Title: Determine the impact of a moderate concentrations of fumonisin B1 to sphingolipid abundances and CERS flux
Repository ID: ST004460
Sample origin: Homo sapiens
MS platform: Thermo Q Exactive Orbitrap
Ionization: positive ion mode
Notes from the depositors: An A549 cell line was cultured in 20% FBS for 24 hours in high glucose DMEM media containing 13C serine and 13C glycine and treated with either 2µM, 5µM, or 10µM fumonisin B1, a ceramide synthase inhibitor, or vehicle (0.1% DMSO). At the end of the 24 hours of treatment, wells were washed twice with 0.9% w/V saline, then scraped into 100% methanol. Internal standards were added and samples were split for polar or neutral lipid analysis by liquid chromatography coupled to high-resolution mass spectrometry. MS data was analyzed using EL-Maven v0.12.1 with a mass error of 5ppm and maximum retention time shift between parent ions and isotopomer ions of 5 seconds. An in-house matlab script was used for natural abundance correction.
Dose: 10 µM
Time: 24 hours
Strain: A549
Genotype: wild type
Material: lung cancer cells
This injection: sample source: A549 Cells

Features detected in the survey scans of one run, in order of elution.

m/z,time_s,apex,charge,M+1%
658.511,426,3.9e5,1,39
526.293,427,9.8e5,1,31
400.342,427,1.6e5,1,24
530.288,428,6.8e5,1,27
524.275,428,6.2e5,1,26
402.358,428,2.4e5,1,22
478.293,428,1.7e5,-,-
510.382,428,1.4e5,2,52
269.248,428,3.5e5,1,20
285.242,428,2.1e5,1,18
518.322,428,1.7e5,1,25
379.321,428,1.5e5,1,25
393.181,429,1.6e5,1,29
463.131,429,2.0e5,-,-
308.343,429,1.3e5,-,-
424.363,430,1.0e6,1,22
330.246,430,7.9e5,1,18
331.331,430,2.3e5,1,15
480.158,430,1.7e5,1,28
303.309,431,1.2e6,-,-
614.484,431,4.9e5,1,30
318.243,431,1.3e5,-,-
302.306,431,1.6e6,-,-
258.279,431,4.0e5,1,17
286.302,431,2.4e5,1,15
694.466,431,2.2e5,1,41
325.291,431,1.4e5,-,-
326.294,432,8.3e5,1,18
324.287,432,1.7e5,-,-
488.369,432,1.4e5,1,15
528.309,432,2.0e5,1,37
390.170,433,6.9e5,1,26
228.232,433,3.2e5,1,13
372.160,433,2.7e5,1,24
454.293,433,2.1e5,1,25
380.337,435,1.5e6,1,38
570.458,435,6.2e5,1,27
398.363,435,3.5e5,1,22
399.358,435,2.4e5,1,25
363.311,435,4.3e5,1,22
